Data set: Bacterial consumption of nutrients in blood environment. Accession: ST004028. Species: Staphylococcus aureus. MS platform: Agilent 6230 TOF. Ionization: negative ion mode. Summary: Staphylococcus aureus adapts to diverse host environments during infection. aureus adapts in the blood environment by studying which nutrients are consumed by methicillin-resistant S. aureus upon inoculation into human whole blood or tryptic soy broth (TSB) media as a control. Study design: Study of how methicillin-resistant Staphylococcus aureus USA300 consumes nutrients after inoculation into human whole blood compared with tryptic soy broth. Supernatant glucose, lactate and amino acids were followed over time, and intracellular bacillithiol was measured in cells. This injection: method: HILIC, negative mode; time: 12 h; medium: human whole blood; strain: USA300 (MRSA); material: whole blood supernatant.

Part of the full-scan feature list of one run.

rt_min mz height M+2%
4.10 244.011 2.7e4 -
4.10 884.517 2.5e4 -
4.10 246.007 2.1e4 -
4.10 844.554 1.8e4 -
4.10 946.519 1.2e4 -
4.10 218.962 7.7e3 -
4.10 996.465 6.6e3 -
4.10 998.489 6.3e3 -
4.10 183.006 6.1e3 -
4.12 1022.488 1.2e4 -
4.12 188.999 6.7e3 -
4.12 292.137 6.6e3 -
4.12 1030.510 6.5e3 -
4.12 351.056 6.1e3 -
4.14 978.513 6.3e3 -
4.15 952.505 1.2e4 80
4.15 963.526 1.1e4 -
4.15 838.593 8.8e3 -
4.15 137.002 7.0e3 -
4.15 881.559 6.8e3 -
4.17 886.526 1.7e4 -
4.19 800.542 1.7e4 -
4.19 572.116 9.6e3 -
4.19 309.027 7.6e3 -
4.20 964.538 9.1e3 -
4.20 539.137 9.0e3 -
4.20 888.540 8.0e3 -
4.20 906.567 6.5e3 -
4.22 89.024 2.3e4 -
4.22 896.559 2.2e4 -
4.24 819.544 2.7e4 -
4.24 158.989 2.3e4 -
4.24 880.551 1.5e4 -
4.24 845.560 1.1e4 -
4.24 948.530 6.3e3 -
4.25 258.024 7.9e3 -
4.25 1023.492 7.3e3 -
4.27 222.049 2.4e4 -
4.27 269.130 2.3e4 -
4.27 887.533 1.1e4 -
4.27 375.185 8.2e3 -
4.27 877.506 7.6e3 -
4.27 259.040 7.5e3 -
4.27 365.154 6.0e3 -
4.29 328.186 1.9e4 -
4.29 362.945 7.1e3 -
4.29 980.503 6.0e3 -
4.30 391.182 9.1e3 -
4.30 1006.517 9.1e3 -
4.30 996.488 7.4e3 -
4.30 812.577 6.8e3 -
4.32 938.530 2.2e4 -
4.32 820.552 1.8e4 -
4.32 275.937 1.1e4 -
4.32 216.022 1.1e4 -
4.32 990.521 7.2e3 -
4.32 890.525 6.2e3 -
4.32 127.987 6.1e3 -
4.34 928.506 1.4e4 55
4.34 202.095 1.3e4 -
4.34 231.989 1.2e4 -
4.34 912.508 1.1e4 -
4.34 350.164 1.1e4 -
4.34 863.525 7.0e3 -
4.34 242.095 6.8e3 -
4.34 286.139 6.5e3 -
4.34 331.958 5.9e3 -
4.35 860.518 2.7e4 50
4.35 132.012 1.8e4 -
4.35 856.587 9.4e3 -
4.35 232.939 6.1e3 -
4.37 282.998 2.3e4 -
4.37 229.997 1.8e4 -
4.37 922.547 1.2e4 -
4.37 236.917 6.9e3 -
4.37 349.166 6.8e3 -
4.39 348.168 2.4e4 -
4.39 190.069 1.5e4 -
4.39 329.962 1.0e4 -
4.39 821.558 8.5e3 -
4.39 90.135 8.2e3 -
4.39 238.084 7.3e3 -
4.39 776.541 6.7e3 -
4.42 358.196 1.6e4 -
4.42 872.559 1.4e4 -
4.42 1021.580 1.2e4 -
4.44 339.034 3.2e4 -
4.44 188.090 8.1e3 -
4.44 277.906 7.3e3 -
4.44 295.901 7.2e3 -
4.44 242.044 7.2e3 -
4.45 1094.475 1.7e4 28
4.45 1116.457 1.1e4 -
4.45 147.972 8.5e3 -
4.45 426.180 7.5e3 -
4.45 940.541 6.9e3 -
4.47 204.976 1.1e4 -
4.47 313.168 1.1e4 -
4.47 302.069 9.1e3 -
4.47 1138.444 7.6e3 -
